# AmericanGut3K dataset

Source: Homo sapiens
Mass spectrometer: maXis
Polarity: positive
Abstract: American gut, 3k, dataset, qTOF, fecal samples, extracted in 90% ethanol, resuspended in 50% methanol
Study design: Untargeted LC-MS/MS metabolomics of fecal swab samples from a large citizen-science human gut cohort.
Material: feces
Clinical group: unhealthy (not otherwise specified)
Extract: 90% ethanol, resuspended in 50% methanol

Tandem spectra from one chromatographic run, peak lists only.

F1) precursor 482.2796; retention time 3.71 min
89.057 (100), 102.063 (28), 131.068 (13), 133.085 (74), 137.062 (27), 144.074 (72), 146.090 (15), 166.085 (20), 177.110 (55), 188.103 (26), 196.087 (11), 199.122 (12), 207.052 (14), 210.117 (22), 221.134 (38), 232.125 (28), 243.156 (14), 254.136 (15), 276.144 (18), 277.096 (11), 283.173 (12), 309.192 (15), 391.195 (20), 393.129 (11), 416.226 (13), 449.241 (22), 461.932 (14)

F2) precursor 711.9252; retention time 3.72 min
80.053 (15), 87.041 (11), 89.057 (43), 102.066 (9), 124.080 (16), 126.115 (9), 129.067 (9), 133.083 (100), 139.910 (8), 144.080 (11), 146.093 (8), 155.097 (18), 166.088 (8), 177.108 (44), 188.100 (14), 196.086 (8), 210.127 (9), 221.139 (16), 265.164 (22), 352.050 (8), 425.227 (10), 595.339 (8), 688.210 (11), 692.429 (14), 698.278 (9), 700.932 (41), 701.430 (16), 703.404 (24), 703.905 (9), 704.318 (12), 704.423 (17), 709.457 (58), 709.948 (38), 710.083 (9), 711.929 (91)

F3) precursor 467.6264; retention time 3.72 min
80.053 (26), 87.042 (11), 89.058 (100), 102.067 (28), 107.068 (10), 113.058 (7), 124.079 (13), 131.069 (8), 133.084 (85), 140.079 (7), 144.075 (11), 146.089 (11), 155.097 (19), 166.087 (18), 177.112 (62), 188.067 (7), 197.117 (6), 199.126 (29), 210.110 (6), 215.126 (75), 221.137 (17), 232.129 (12), 243.145 (13), 245.130 (8), 250.137 (6), 259.156 (6), 265.163 (24), 277.817 (6), 303.174 (6), 347.203 (9), 367.036 (8), 373.184 (8), 435.257 (27), 437.131 (6), 453.268 (21)

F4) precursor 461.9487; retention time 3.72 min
80.054 (21), 87.042 (14), 89.057 (82), 91.066 (7), 102.064 (14), 107.067 (8), 115.077 (5), 120.074 (9), 124.079 (40), 131.069 (12), 133.083 (100), 142.087 (11), 146.091 (15), 153.080 (4), 155.097 (23), 168.105 (8), 171.073 (4), 175.089 (5), 177.112 (39), 181.932 (8), 182.974 (6), 188.101 (5), 190.125 (6), 196.040 (5), 202.084 (4), 215.127 (6), 221.134 (18), 235.818 (7), 251.080 (5), 265.164 (9), 276.155 (5), 417.123 (5), 425.733 (4), 429.220 (5), 437.907 (4), 459.217 (5)

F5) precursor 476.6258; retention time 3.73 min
80.053 (22), 87.042 (6), 89.058 (69), 102.066 (28), 107.069 (4), 117.089 (3), 124.079 (32), 131.071 (8), 133.084 (100), 134.087 (7), 142.089 (4), 144.076 (10), 146.092 (15), 147.095 (3), 155.097 (30), 166.091 (9), 174.070 (4), 177.111 (63), 178.111 (3), 188.103 (5), 190.119 (14), 199.124 (9), 221.137 (30), 235.797 (3), 248.796 (3), 254.145 (5), 265.166 (7), 283.175 (6), 298.177 (3), 305.079 (3), 309.187 (4), 342.705 (3), 385.170 (3), 402.209 (4), 473.581 (3), 473.914 (5)

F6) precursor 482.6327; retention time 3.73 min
87.041 (10), 89.058 (100), 102.066 (21), 124.078 (13), 133.083 (64), 134.018 (6), 144.075 (14), 155.098 (41), 166.089 (28), 168.107 (6), 175.097 (9), 177.112 (53), 185.117 (16), 188.101 (20), 199.125 (12), 203.139 (5), 207.058 (5), 210.115 (9), 212.123 (5), 213.790 (9), 215.150 (5), 217.109 (7), 221.140 (26), 222.142 (9), 232.125 (11), 239.143 (5), 243.103 (6), 265.161 (16), 276.155 (6), 280.306 (7), 283.178 (6), 309.182 (7), 411.375 (6), 476.940 (6)

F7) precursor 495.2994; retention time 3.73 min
89.057 (65), 102.068 (19), 117.092 (9), 131.076 (12), 133.084 (87), 144.072 (23), 146.089 (15), 164.102 (14), 166.089 (54), 177.110 (63), 188.100 (24), 199.091 (14), 210.115 (10), 221.141 (22), 232.092 (10), 232.131 (19), 240.111 (15), 241.823 (9), 267.152 (12), 276.156 (18), 396.325 (67), 397.215 (9), 397.322 (12), 398.335 (13), 414.334 (100), 415.338 (46), 495.298 (33)

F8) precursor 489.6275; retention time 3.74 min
87.043 (6), 89.058 (77), 102.066 (17), 117.087 (9), 124.078 (13), 133.085 (100), 135.088 (8), 144.075 (23), 146.093 (12), 155.098 (19), 164.104 (6), 166.085 (13), 177.112 (42), 188.103 (19), 197.100 (6), 199.125 (20), 210.115 (13), 221.139 (28), 232.129 (17), 235.795 (6), 243.148 (9), 249.118 (6), 254.137 (12), 265.166 (8), 283.171 (9), 296.186 (5), 414.339 (7), 431.227 (7), 469.111 (5), 481.275 (7)

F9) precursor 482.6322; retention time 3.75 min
80.053 (26), 87.041 (16), 89.057 (62), 102.066 (23), 103.036 (7), 117.084 (7), 124.078 (26), 131.069 (10), 133.085 (100), 144.079 (8), 146.089 (7), 155.095 (21), 166.089 (21), 173.080 (6), 175.092 (12), 177.111 (62), 185.108 (5), 188.100 (19), 195.094 (8), 199.123 (15), 210.110 (12), 215.125 (34), 223.146 (8), 241.083 (8), 243.155 (13), 248.795 (6), 259.157 (8), 265.164 (16), 296.145 (6), 297.167 (5), 303.063 (6), 303.186 (8), 353.221 (6), 354.224 (8), 391.230 (6), 397.253 (7)

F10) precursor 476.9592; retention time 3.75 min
80.052 (25), 87.042 (7), 89.058 (49), 90.059 (12), 102.066 (22), 103.037 (6), 124.078 (41), 131.067 (8), 133.084 (68), 134.086 (12), 146.089 (6), 152.050 (5), 155.099 (35), 157.081 (6), 164.104 (5), 166.089 (7), 168.103 (9), 177.110 (50), 185.134 (5), 188.106 (5), 199.125 (15), 200.127 (8), 201.117 (6), 210.121 (7), 221.135 (15), 222.142 (5), 235.118 (5), 265.163 (11), 286.178 (6), 301.845 (5), 347.955 (6), 403.211 (7), 450.731 (5), 473.917 (7), 474.814 (5), 475.250 (100)

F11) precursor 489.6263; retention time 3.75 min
80.052 (20), 87.043 (6), 89.057 (63), 90.061 (6), 102.065 (17), 103.039 (4), 107.011 (4), 117.089 (9), 124.077 (10), 133.084 (100), 134.086 (5), 142.092 (5), 146.092 (21), 155.097 (24), 164.102 (11), 166.089 (17), 168.107 (12), 176.007 (4), 177.111 (71), 188.103 (11), 199.126 (11), 206.115 (4), 210.117 (5), 219.121 (4), 221.113 (4), 221.136 (17), 232.142 (4), 243.148 (11), 252.170 (5), 254.142 (8), 265.168 (6), 319.134 (6), 396.325 (4), 414.341 (4), 431.219 (5), 437.244 (4)

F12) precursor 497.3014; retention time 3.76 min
80.053 (7), 87.041 (12), 89.057 (86), 102.066 (13), 107.066 (13), 117.091 (8), 124.081 (14), 131.004 (9), 133.084 (100), 142.094 (10), 144.074 (8), 146.091 (25), 155.100 (21), 166.090 (10), 168.106 (14), 175.093 (9), 177.110 (47), 178.112 (13), 188.102 (8), 197.115 (13), 199.125 (24), 215.126 (81), 216.127 (24), 220.122 (8), 221.140 (26), 243.147 (15), 254.143 (8), 259.151 (14), 265.164 (14), 309.193 (7), 353.217 (8), 391.227 (8), 435.256 (9), 461.265 (10), 479.284 (31), 480.284 (10)

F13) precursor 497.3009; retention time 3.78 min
80.052 (13), 82.017 (6), 87.042 (6), 89.058 (80), 90.061 (8), 102.064 (21), 123.079 (7), 124.080 (14), 133.084 (100), 144.070 (6), 146.089 (17), 155.093 (10), 166.089 (17), 168.103 (10), 175.095 (8), 177.111 (31), 178.111 (12), 188.100 (13), 190.114 (9), 199.125 (9), 215.128 (83), 216.128 (9), 221.141 (6), 232.128 (9), 249.062 (7), 251.907 (6), 259.151 (6), 287.186 (6), 303.180 (18), 305.153 (9), 309.174 (10), 335.147 (9), 347.203 (8), 437.234 (9), 479.293 (22), 480.289 (11)

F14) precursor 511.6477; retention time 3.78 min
80.054 (8), 89.057 (92), 102.066 (34), 107.068 (6), 117.090 (6), 124.080 (19), 133.084 (90), 135.076 (5), 144.078 (21), 146.093 (18), 155.078 (6), 155.098 (26), 166.089 (23), 168.104 (15), 177.111 (61), 178.112 (7), 188.099 (7), 189.109 (7), 197.114 (5), 199.126 (20), 215.126 (100), 216.128 (11), 221.138 (23), 232.127 (16), 252.154 (6), 254.143 (19), 259.150 (6), 265.153 (6), 271.134 (7), 303.177 (17), 327.193 (6), 347.197 (9), 437.235 (6), 479.283 (40), 497.293 (31), 506.617 (9)

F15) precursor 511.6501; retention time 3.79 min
87.042 (6), 89.057 (59), 102.064 (6), 117.086 (4), 124.080 (12), 133.085 (100), 144.076 (9), 146.093 (12), 155.097 (16), 166.090 (25), 168.112 (4), 175.095 (5), 177.110 (49), 188.101 (14), 195.092 (5), 199.122 (15), 210.112 (11), 215.126 (77), 216.130 (7), 221.136 (18), 232.129 (9), 243.150 (10), 254.140 (14), 259.154 (7), 260.154 (4), 265.160 (10), 269.120 (4), 276.152 (4), 303.181 (4), 324.184 (4), 397.249 (4), 435.255 (4), 479.287 (34), 480.289 (4), 497.296 (20), 503.315 (4)

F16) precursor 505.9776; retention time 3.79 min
80.053 (14), 87.042 (15), 89.057 (80), 90.061 (5), 102.065 (42), 103.037 (8), 113.055 (5), 117.090 (6), 124.078 (43), 131.067 (8), 133.084 (100), 135.085 (6), 144.075 (6), 146.090 (25), 155.097 (42), 156.099 (4), 157.980 (4), 168.105 (7), 169.113 (4), 173.075 (6), 175.093 (5), 177.109 (55), 178.113 (8), 188.099 (9), 190.129 (5), 199.124 (25), 221.136 (16), 265.169 (8), 276.154 (6), 283.175 (6), 368.179 (5), 395.236 (4), 405.142 (4), 415.244 (4), 481.780 (5), 503.256 (7)

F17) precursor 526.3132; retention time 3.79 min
87.040 (12), 89.057 (84), 90.061 (7), 102.067 (8), 115.075 (11), 124.080 (10), 133.083 (100), 134.088 (13), 135.098 (6), 144.078 (10), 146.088 (7), 155.096 (14), 166.089 (18), 175.092 (12), 177.111 (57), 178.112 (10), 185.115 (6), 188.103 (21), 199.122 (15), 208.136 (7), 215.127 (44), 221.138 (30), 232.125 (9), 243.152 (13), 251.850 (6), 254.142 (11), 265.165 (26), 276.152 (16), 283.174 (8), 287.174 (8), 337.207 (8), 437.239 (7), 465.271 (8), 511.258 (6), 520.644 (7), 523.264 (6)

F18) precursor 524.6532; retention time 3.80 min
80.052 (12), 87.042 (20), 89.058 (100), 102.064 (11), 107.069 (8), 124.077 (9), 131.066 (6), 133.084 (94), 135.085 (6), 144.078 (7), 146.093 (7), 155.098 (23), 166.088 (16), 168.108 (11), 177.110 (67), 185.117 (6), 188.102 (28), 190.117 (8), 192.109 (7), 199.124 (20), 210.113 (11), 215.129 (26), 221.137 (35), 222.140 (8), 254.143 (9), 263.153 (7), 265.144 (6), 265.166 (7), 279.820 (6), 442.238 (6), 511.283 (7), 514.268 (6), 519.309 (6), 520.639 (10), 520.974 (6), 521.275 (9)

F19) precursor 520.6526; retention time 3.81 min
80.052 (22), 87.042 (13), 89.057 (66), 102.065 (22), 111.066 (7), 124.079 (20), 133.084 (100), 134.089 (6), 135.090 (4), 137.134 (3), 144.077 (5), 146.089 (12), 155.076 (3), 155.098 (35), 159.049 (3), 164.120 (3), 166.045 (4), 166.091 (3), 175.092 (13), 177.111 (78), 186.124 (4), 188.102 (4), 191.091 (3), 199.124 (23), 200.128 (4), 221.138 (26), 232.129 (6), 243.154 (4), 244.151 (5), 265.163 (4), 280.189 (4), 332.189 (4), 422.150 (4), 481.270 (4), 483.286 (4), 510.167 (4)

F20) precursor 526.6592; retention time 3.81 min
80.051 (23), 89.057 (100), 90.060 (8), 102.067 (22), 103.037 (5), 113.055 (9), 124.080 (34), 133.084 (84), 144.079 (6), 146.092 (12), 155.096 (26), 164.111 (6), 166.089 (25), 168.106 (13), 175.095 (13), 177.111 (61), 188.105 (16), 190.120 (8), 199.121 (28), 210.118 (18), 215.127 (25), 217.108 (8), 221.137 (26), 232.130 (31), 239.146 (6), 261.134 (8), 265.163 (9), 276.151 (7), 287.140 (10), 342.204 (6), 391.226 (10), 393.214 (9), 431.906 (8), 465.267 (6), 493.264 (6)

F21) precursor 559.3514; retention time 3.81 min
89.058 (13), 125.095 (5), 133.085 (10), 134.090 (2), 144.077 (3), 159.100 (3), 171.102 (2), 177.111 (4), 188.106 (2), 189.111 (2), 197.116 (3), 213.144 (1), 215.125 (100), 216.129 (13), 217.130 (2), 239.163 (2), 241.137 (2), 259.151 (6), 303.178 (9), 304.182 (3), 329.207 (2), 347.201 (5), 348.206 (2), 371.227 (1), 391.236 (2), 435.261 (2), 523.310 (19), 524.318 (5), 541.319 (17), 542.325 (4), 555.985 (2), 556.322 (1), 556.684 (1), 557.299 (2), 557.646 (4), 559.355 (12)

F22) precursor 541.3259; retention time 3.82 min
80.054 (8), 87.042 (11), 89.057 (70), 102.067 (8), 124.080 (9), 125.095 (6), 133.085 (94), 155.099 (8), 166.089 (9), 168.102 (14), 177.111 (54), 178.116 (6), 186.129 (6), 188.103 (17), 195.089 (6), 199.122 (8), 210.115 (11), 215.126 (100), 216.132 (13), 221.138 (17), 232.132 (8), 253.122 (6), 254.150 (8), 259.154 (15), 276.155 (8), 277.089 (6), 303.180 (13), 347.204 (11), 371.230 (7), 391.234 (11), 393.211 (6), 435.260 (7), 507.280 (6), 523.308 (43), 524.308 (7), 535.978 (10)

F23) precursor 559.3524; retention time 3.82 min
89.058 (5), 107.069 (2), 115.074 (2), 125.093 (4), 133.084 (8), 166.092 (2), 177.110 (4), 188.103 (2), 196.091 (2), 197.115 (3), 199.125 (1), 215.126 (100), 216.129 (13), 217.131 (2), 221.136 (3), 241.139 (1), 243.153 (1), 259.152 (12), 285.172 (1), 303.179 (16), 304.185 (3), 347.212 (5), 391.231 (2), 479.289 (2), 523.308 (13), 524.321 (6), 541.320 (14), 542.328 (7), 555.313 (2), 555.920 (1), 555.977 (3), 557.224 (2), 557.315 (9), 557.637 (7), 557.739 (1), 559.350 (13)

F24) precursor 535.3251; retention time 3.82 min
75.887 (4), 80.048 (5), 87.042 (16), 89.058 (71), 90.059 (11), 102.066 (22), 124.078 (7), 125.909 (5), 131.066 (8), 133.084 (100), 134.089 (16), 144.075 (9), 146.093 (14), 155.096 (20), 157.085 (4), 166.090 (5), 175.095 (9), 177.111 (52), 188.103 (4), 189.039 (5), 199.124 (20), 210.113 (9), 221.139 (24), 232.131 (5), 243.153 (11), 265.172 (12), 283.178 (5), 309.189 (6), 327.205 (4), 363.161 (8), 385.077 (4), 476.565 (5), 517.982 (4), 526.652 (5), 532.620 (6), 533.256 (24)

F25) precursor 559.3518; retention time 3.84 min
89.058 (53), 90.061 (6), 124.079 (6), 125.091 (4), 133.085 (45), 144.075 (11), 146.089 (4), 155.099 (6), 161.114 (6), 166.088 (11), 171.097 (4), 177.111 (22), 178.117 (8), 197.113 (8), 199.123 (5), 210.115 (7), 215.126 (100), 216.126 (15), 221.135 (5), 222.147 (6), 232.131 (6), 243.153 (5), 259.153 (11), 261.153 (5), 303.172 (8), 347.202 (7), 375.194 (6), 437.238 (5), 523.314 (25), 524.314 (8), 541.320 (31), 542.326 (11), 555.649 (5), 557.307 (14), 557.650 (6), 559.348 (20)

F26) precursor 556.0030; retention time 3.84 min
80.052 (8), 87.043 (14), 89.057 (80), 102.064 (11), 124.081 (9), 125.096 (6), 131.071 (9), 133.083 (75), 144.072 (15), 146.090 (9), 155.097 (12), 166.088 (12), 175.095 (6), 177.109 (51), 188.101 (21), 199.127 (7), 210.115 (12), 215.126 (100), 216.130 (8), 221.140 (24), 232.127 (9), 243.149 (10), 254.142 (20), 259.152 (18), 265.168 (7), 294.851 (5), 301.847 (7), 303.178 (14), 304.180 (9), 309.186 (11), 347.206 (8), 523.310 (28), 535.349 (6), 541.328 (21), 548.335 (10), 549.985 (7)

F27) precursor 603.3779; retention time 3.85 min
87.042 (3), 89.057 (12), 117.088 (2), 133.083 (12), 166.094 (2), 171.099 (2), 177.108 (4), 197.110 (5), 198.117 (2), 215.127 (100), 216.131 (25), 241.140 (3), 242.138 (2), 259.153 (16), 260.159 (4), 261.169 (2), 265.170 (3), 303.178 (16), 304.182 (4), 329.198 (2), 330.205 (2), 347.204 (4), 391.231 (5), 419.227 (3), 435.262 (2), 479.290 (2), 481.205 (2), 567.337 (16), 568.346 (8), 585.237 (2), 585.344 (22), 586.299 (2), 586.348 (7), 601.253 (2), 601.329 (2), 603.376 (33)

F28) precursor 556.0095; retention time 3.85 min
80.053 (21), 87.043 (16), 89.058 (76), 102.066 (8), 111.079 (8), 117.089 (12), 124.078 (12), 131.068 (7), 133.084 (69), 144.075 (14), 146.090 (10), 155.098 (19), 166.087 (30), 177.112 (44), 188.099 (28), 197.113 (10), 199.123 (19), 210.113 (12), 215.126 (100), 216.134 (11), 219.119 (10), 221.135 (40), 232.122 (13), 259.153 (19), 261.128 (9), 265.167 (15), 303.176 (11), 309.187 (9), 318.215 (8), 491.303 (10), 523.300 (27), 537.283 (7), 541.323 (24), 542.328 (12), 542.672 (8), 548.649 (11)

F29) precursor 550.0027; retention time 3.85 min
80.054 (9), 87.042 (10), 89.058 (86), 90.061 (8), 102.066 (24), 117.083 (7), 123.075 (8), 124.079 (50), 131.071 (7), 133.084 (100), 144.074 (9), 146.090 (12), 155.095 (40), 168.105 (7), 175.093 (11), 176.100 (9), 177.109 (71), 178.114 (14), 191.779 (7), 210.120 (7), 219.120 (10), 221.137 (40), 222.149 (7), 232.122 (10), 234.139 (11), 243.147 (13), 250.141 (9), 266.151 (11), 287.189 (7), 309.190 (9), 325.704 (7), 344.871 (8), 353.220 (11), 371.228 (8), 545.271 (7), 547.288 (7)

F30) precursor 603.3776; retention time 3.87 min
89.057 (10), 99.037 (1), 133.082 (7), 134.088 (1), 151.094 (2), 177.114 (4), 188.102 (1), 197.116 (4), 215.126 (100), 216.129 (20), 239.149 (1), 241.147 (1), 242.138 (1), 259.154 (11), 261.162 (1), 285.119 (2), 303.177 (12), 304.184 (3), 327.199 (1), 347.207 (5), 367.099 (1), 391.227 (2), 392.238 (2), 439.214 (1), 481.071 (1), 487.144 (2), 547.624 (1), 567.337 (15), 568.339 (9), 569.330 (2), 585.238 (1), 585.352 (19), 586.308 (1), 586.351 (3), 601.339 (2), 603.378 (32)

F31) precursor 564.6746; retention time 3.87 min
80.054 (5), 89.058 (77), 102.066 (12), 103.040 (5), 115.076 (7), 117.091 (7), 124.078 (30), 133.084 (100), 144.072 (10), 146.092 (14), 155.095 (36), 161.115 (7), 162.111 (4), 168.106 (13), 175.097 (7), 177.110 (66), 188.100 (7), 190.117 (15), 199.122 (23), 212.132 (9), 221.140 (29), 222.139 (5), 232.129 (7), 243.153 (15), 254.143 (8), 267.797 (4), 287.168 (5), 290.174 (7), 298.678 (5), 309.179 (6), 315.859 (6), 353.215 (9), 393.921 (4), 415.264 (4), 441.270 (6), 563.134 (6)

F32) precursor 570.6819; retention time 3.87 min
80.053 (22), 87.042 (12), 89.057 (95), 90.064 (14), 102.066 (29), 117.089 (13), 124.078 (15), 131.073 (16), 133.083 (100), 144.074 (34), 155.096 (18), 166.087 (12), 168.105 (9), 177.110 (64), 178.115 (10), 188.103 (24), 190.115 (11), 199.123 (15), 215.125 (58), 221.135 (46), 222.143 (13), 232.125 (12), 243.150 (18), 256.167 (9), 259.155 (9), 265.146 (14), 265.166 (19), 287.689 (11), 298.168 (11), 309.190 (21), 339.727 (11), 397.235 (9), 464.191 (10), 474.305 (10), 563.014 (11), 568.341 (17)

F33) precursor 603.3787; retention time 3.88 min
87.042 (3), 89.058 (11), 107.087 (3), 133.084 (8), 144.077 (3), 154.989 (3), 177.110 (9), 188.100 (4), 197.116 (3), 210.098 (2), 215.089 (2), 215.127 (100), 216.129 (18), 217.136 (2), 239.162 (2), 241.142 (3), 259.150 (17), 260.157 (3), 276.152 (3), 284.137 (3), 303.177 (12), 324.178 (2), 327.197 (3), 347.203 (5), 523.310 (3), 567.279 (2), 567.336 (17), 568.347 (6), 585.346 (12), 586.348 (7), 594.341 (3), 600.014 (5), 600.639 (2), 601.335 (11), 601.679 (5), 603.383 (16)

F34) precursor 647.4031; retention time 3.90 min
87.044 (3), 89.057 (7), 90.061 (1), 125.093 (3), 131.067 (2), 133.085 (8), 135.080 (3), 169.118 (1), 177.109 (4), 197.117 (5), 215.094 (2), 215.127 (100), 216.130 (13), 223.132 (2), 241.142 (2), 259.152 (14), 260.158 (5), 285.176 (2), 303.179 (15), 304.182 (2), 329.195 (2), 347.206 (3), 391.230 (2), 392.238 (2), 435.257 (4), 436.252 (1), 459.277 (1), 593.838 (1), 611.363 (8), 612.362 (5), 629.372 (10), 630.373 (4), 631.383 (1), 640.989 (1), 644.369 (2), 647.405 (21)

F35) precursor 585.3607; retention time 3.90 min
87.041 (11), 89.058 (100), 90.061 (11), 102.064 (15), 117.088 (13), 133.085 (52), 146.092 (26), 155.096 (13), 161.110 (16), 166.090 (19), 170.099 (11), 177.109 (93), 188.102 (33), 199.125 (31), 210.117 (14), 215.126 (62), 216.130 (14), 221.141 (32), 223.129 (11), 232.127 (19), 243.143 (12), 246.227 (15), 259.154 (23), 265.162 (25), 270.835 (11), 274.176 (14), 279.824 (11), 298.169 (22), 309.356 (11), 331.167 (15), 391.234 (11), 432.267 (12), 449.487 (11), 463.243 (11), 534.785 (12), 567.345 (17)

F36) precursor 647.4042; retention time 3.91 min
87.042 (1), 89.059 (8), 90.063 (2), 115.074 (2), 133.083 (8), 175.110 (1), 177.112 (3), 197.114 (4), 215.086 (3), 215.126 (100), 216.131 (7), 219.117 (2), 241.145 (2), 259.152 (13), 260.157 (2), 279.139 (1), 285.167 (1), 303.179 (5), 304.183 (3), 329.200 (1), 347.205 (4), 348.213 (1), 370.180 (1), 391.234 (2), 431.083 (1), 435.266 (2), 463.249 (2), 523.325 (2), 533.276 (1), 611.366 (11), 612.364 (6), 629.376 (15), 630.374 (3), 641.994 (1), 645.364 (1), 647.404 (24)

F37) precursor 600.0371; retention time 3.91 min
80.052 (16), 87.043 (22), 89.058 (69), 115.072 (18), 124.081 (20), 133.083 (100), 144.075 (13), 159.053 (13), 166.089 (25), 175.095 (24), 177.111 (74), 188.103 (21), 199.092 (13), 199.125 (35), 215.124 (96), 219.124 (13), 221.139 (17), 230.152 (15), 235.815 (13), 241.129 (13), 243.146 (40), 259.157 (16), 265.162 (23), 276.161 (21), 281.161 (14), 283.187 (13), 287.183 (16), 307.859 (15), 309.191 (15), 346.705 (14), 397.235 (13), 505.931 (14), 585.337 (19), 591.674 (18), 592.699 (19), 593.033 (15)

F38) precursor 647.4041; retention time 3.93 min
89.059 (6), 97.098 (3), 113.058 (2), 133.084 (13), 177.111 (5), 189.042 (2), 189.112 (3), 197.116 (4), 215.127 (100), 216.127 (7), 217.131 (2), 219.085 (3), 259.153 (10), 284.145 (2), 285.182 (2), 303.180 (7), 304.183 (3), 345.190 (2), 347.202 (4), 391.236 (3), 415.145 (2), 463.241 (2), 479.297 (2), 523.313 (2), 524.314 (2), 547.184 (2), 611.369 (9), 612.366 (3), 629.012 (2), 629.162 (2), 629.367 (6), 630.378 (8), 639.713 (2), 644.389 (3), 645.370 (4), 647.404 (21)

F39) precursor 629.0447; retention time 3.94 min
80.052 (21), 87.042 (16), 89.058 (100), 109.077 (10), 117.091 (21), 133.083 (67), 134.086 (20), 144.068 (22), 146.089 (16), 147.075 (11), 159.097 (14), 164.104 (15), 166.091 (31), 175.074 (16), 175.094 (33), 177.111 (58), 178.109 (11), 188.096 (10), 199.124 (25), 209.135 (11), 215.127 (20), 221.140 (33), 243.146 (11), 254.141 (11), 276.155 (26), 277.173 (11), 303.179 (22), 322.198 (12), 327.182 (21), 340.154 (11), 435.258 (15), 547.347 (17), 611.354 (13), 623.700 (14), 625.341 (22), 627.385 (13)

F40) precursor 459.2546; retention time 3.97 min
102.055 (6), 107.079 (3), 115.072 (7), 133.064 (3), 133.085 (7), 157.101 (4), 169.084 (5), 177.108 (7), 197.985 (3), 199.132 (6), 200.996 (3), 215.123 (3), 227.195 (4), 233.049 (3), 262.124 (5), 262.943 (3), 270.090 (3), 270.916 (3), 283.196 (3), 286.963 (4), 294.148 (3), 301.105 (3), 314.113 (4), 318.173 (3), 326.983 (3), 335.028 (3), 356.196 (3), 370.048 (4), 379.188 (3), 381.935 (3), 383.204 (3), 388.947 (3), 411.102 (3), 422.112 (4), 457.287 (4), 459.254 (100)
